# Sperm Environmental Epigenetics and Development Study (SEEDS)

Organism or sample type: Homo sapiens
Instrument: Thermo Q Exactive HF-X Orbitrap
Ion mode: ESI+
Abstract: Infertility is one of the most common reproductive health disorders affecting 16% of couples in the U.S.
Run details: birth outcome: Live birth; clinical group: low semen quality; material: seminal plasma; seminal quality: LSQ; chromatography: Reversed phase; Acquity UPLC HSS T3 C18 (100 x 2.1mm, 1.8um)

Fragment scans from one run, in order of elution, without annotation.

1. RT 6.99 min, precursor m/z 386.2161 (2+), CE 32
[
72.0809  1.000
84.0809  0.280
86.0965  0.287
90.0551  0.532
102.0548  0.125
129.1024  0.835
240.1344  0.195
470.2209  0.106
565.3006  0.112
583.3101  0.305
]

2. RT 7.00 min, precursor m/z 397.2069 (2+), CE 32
[
84.0809  0.355
102.0551  0.108
129.1024  0.987
207.1491  0.052
240.1342  0.176
397.2068  1.000
565.3010  0.112
583.3129  0.205
682.3821  0.097
771.4257  0.155
]

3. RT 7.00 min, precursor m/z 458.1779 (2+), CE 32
[
86.0965  0.258
110.0715  0.365
141.1023  0.083
156.1022  0.126
201.1236  1.000
229.1174  0.072
253.0930  0.145
368.1193  0.103
483.1477  0.095
687.2371  0.219
]

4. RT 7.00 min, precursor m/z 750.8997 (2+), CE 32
[
110.0715  0.453
129.1025  0.973
147.0763  0.406
185.1649  0.766
213.1588  0.372
257.1233  0.407
258.1067  0.414
518.2576  0.782
589.2968  1.000
688.3687  0.437
]

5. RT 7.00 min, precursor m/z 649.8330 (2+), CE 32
[
102.0550  0.787
129.1024  0.729
130.0500  0.436
147.0765  0.463
241.0823  0.674
259.0926  0.599
471.1703  1.000
517.2722  0.455
584.2560  0.637
616.3413  0.687
]

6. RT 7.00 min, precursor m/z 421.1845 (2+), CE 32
[
253.1193  0.141
319.1484  0.137
354.6663  0.493
355.1663  0.119
376.6837  0.149
390.6593  0.243
399.1713  0.285
412.6699  0.393
413.1691  0.137
421.1844  1.000
]

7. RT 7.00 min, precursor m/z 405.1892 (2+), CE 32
[
72.0809  0.139
324.6535  0.047
346.6675  0.058
347.6606  0.096
360.6696  0.046
369.6700  0.182
370.1741  0.047
383.1765  0.109
396.1828  0.084
405.1896  1.000
]

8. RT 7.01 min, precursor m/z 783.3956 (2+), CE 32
[
110.0715  1.000
120.0813  0.265
129.1026  0.970
136.0761  0.458
147.0755  0.328
185.0937  0.227
765.3669  0.223
766.3729  0.230
774.3880  0.239
774.8834  0.235
]

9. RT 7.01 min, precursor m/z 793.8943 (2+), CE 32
[
110.0714  0.243
120.0809  0.250
129.1024  0.229
136.0759  0.104
223.1071  0.169
251.1022  0.111
741.3834  0.076
793.9054  1.000
993.5514  0.066
1015.5438  0.071
]

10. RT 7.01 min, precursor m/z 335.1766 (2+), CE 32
[
86.0968  0.464
110.0719  0.566
136.0754  1.000
156.0762  0.920
201.1253  0.828
299.2001  0.368
317.2081  0.397
319.1374  0.442
329.1958  0.750
442.2737  0.368
]

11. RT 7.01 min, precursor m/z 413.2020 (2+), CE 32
[
70.0653  0.900
72.0809  0.946
74.0601  1.000
84.0445  0.629
86.0964  0.590
128.1076  0.604
203.1033  0.991
231.0981  0.573
354.6553  0.614
595.3083  0.757
]

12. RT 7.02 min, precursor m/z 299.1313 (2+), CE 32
[
72.0811  0.069
110.0716  0.042
265.0204  0.100
267.0110  0.077
280.6608  0.048
281.0513  0.570
283.0384  0.279
285.0269  0.219
301.0599  1.000
584.7910  0.042
]

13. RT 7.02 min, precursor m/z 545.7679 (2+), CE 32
[
120.0813  1.000
249.1236  0.120
267.1340  0.307
398.7068  0.501
399.2079  0.140
412.7042  0.120
500.2235  0.125
614.2655  0.400
796.4052  0.134
824.4031  0.356
]

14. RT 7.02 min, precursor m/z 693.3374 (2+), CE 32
[
101.0710  0.075
110.0716  0.089
226.0798  0.078
684.3345  0.248
684.8265  0.433
685.3220  0.168
688.3065  0.076
693.3385  1.000
787.3687  0.091
900.4594  0.094
]

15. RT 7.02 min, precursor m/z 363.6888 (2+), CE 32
[
110.0714  0.740
136.0759  0.997
167.0925  0.442
178.0611  0.370
182.0811  0.355
195.0876  1.000
297.1854  0.420
315.1953  0.529
345.6784  0.465
376.1612  0.379
]

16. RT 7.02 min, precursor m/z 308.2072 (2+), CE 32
[
84.0809  0.099
86.0964  1.000
129.1025  0.154
130.0866  0.107
147.1130  0.233
215.1391  0.252
243.1329  0.140
260.1971  0.115
373.2803  0.105
502.3231  0.161
]

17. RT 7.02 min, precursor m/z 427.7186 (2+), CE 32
[
84.0445  0.362
101.0711  0.351
110.0715  1.000
136.0761  0.924
221.1033  0.472
249.0982  0.545
297.1855  0.535
315.1956  0.799
419.2065  0.369
430.1741  0.388
]

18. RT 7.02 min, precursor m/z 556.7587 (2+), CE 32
[
87.0556  0.032
110.0715  0.035
120.0815  0.073
366.1013  0.049
506.2346  0.087
506.7344  0.034
525.7589  0.056
548.2474  0.077
556.7596  1.000
619.2195  0.039
]

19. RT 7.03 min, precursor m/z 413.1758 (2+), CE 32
[
70.0653  1.000
72.0809  0.237
74.0596  0.239
86.0966  0.301
203.1029  0.231
231.0994  0.149
301.1411  0.249
413.1790  0.150
595.3088  0.204
614.2750  0.180
]

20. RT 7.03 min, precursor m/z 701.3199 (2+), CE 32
[
102.0555  0.103
110.0716  0.265
129.1024  1.000
223.1093  0.095
240.1354  0.199
583.3080  0.230
584.3109  0.161
692.3171  0.273
692.8088  0.378
693.3103  0.146
]

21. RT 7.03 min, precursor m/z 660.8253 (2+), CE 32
[
101.0710  0.242
102.0551  0.256
110.0714  0.590
129.1018  0.342
130.0500  0.165
136.0758  0.138
147.0758  0.135
185.1655  0.180
230.1131  0.130
660.8287  1.000
]

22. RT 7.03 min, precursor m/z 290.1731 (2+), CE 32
[
83.0855  0.101
99.0437  0.152
110.0705  0.087
111.0799  0.144
129.0920  0.061
156.0782  0.103
201.1121  1.000
218.8674  0.100
273.6269  0.183
274.1315  0.062
]

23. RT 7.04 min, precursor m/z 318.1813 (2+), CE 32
[
86.0962  0.926
110.0715  0.582
136.0761  0.471
156.0766  0.950
188.0708  0.823
205.0961  1.000
218.8692  0.444
220.8855  0.487
302.7848  0.376
322.9549  0.343
]

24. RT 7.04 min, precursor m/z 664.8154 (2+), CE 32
[
101.0708  0.201
102.0548  0.124
110.0716  1.000
129.1025  0.361
130.0500  0.247
136.0756  0.160
147.0770  0.330
186.1253  0.304
201.1246  0.180
213.0954  0.178
]

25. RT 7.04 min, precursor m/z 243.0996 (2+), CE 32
[
86.0963  0.657
100.1120  0.194
104.1076  0.269
110.0723  0.250
151.1241  0.162
184.9135  0.172
197.1296  1.000
220.8867  0.209
229.0038  0.410
302.8337  0.117
]

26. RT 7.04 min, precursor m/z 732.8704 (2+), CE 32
[
119.0816  1.000
129.1023  0.744
136.0758  0.601
195.0766  0.421
230.1137  0.942
245.0766  0.534
345.1405  0.437
358.1609  0.427
666.3206  0.819
765.3895  0.484
]

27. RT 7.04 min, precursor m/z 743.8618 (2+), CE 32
[
119.0817  0.209
195.0767  0.067
230.1138  0.105
345.1413  0.052
688.3024  0.056
735.3541  0.062
743.8681  1.000
787.3691  0.054
900.4578  0.064
1257.6130  0.067
]

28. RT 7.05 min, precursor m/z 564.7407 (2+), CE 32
[
84.0445  0.201
86.0965  0.339
110.0716  0.285
136.0755  0.259
411.1640  0.157
533.7272  0.172
542.7259  0.211
546.3035  0.159
556.2358  0.152
564.7427  1.000
]

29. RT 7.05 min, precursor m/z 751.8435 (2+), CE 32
[
119.0815  0.046
621.7893  0.030
678.8134  0.032
679.3045  0.043
687.8167  0.051
729.8283  0.041
742.8584  0.037
743.3354  0.097
743.8177  0.044
751.8475  1.000
]

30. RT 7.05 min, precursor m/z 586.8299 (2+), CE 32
[
84.0445  0.334
86.0964  1.000
119.0816  0.298
230.1132  0.427
242.1497  0.316
245.0765  0.309
345.1410  0.289
358.1605  0.333
569.2560  0.296
931.5138  0.309
]
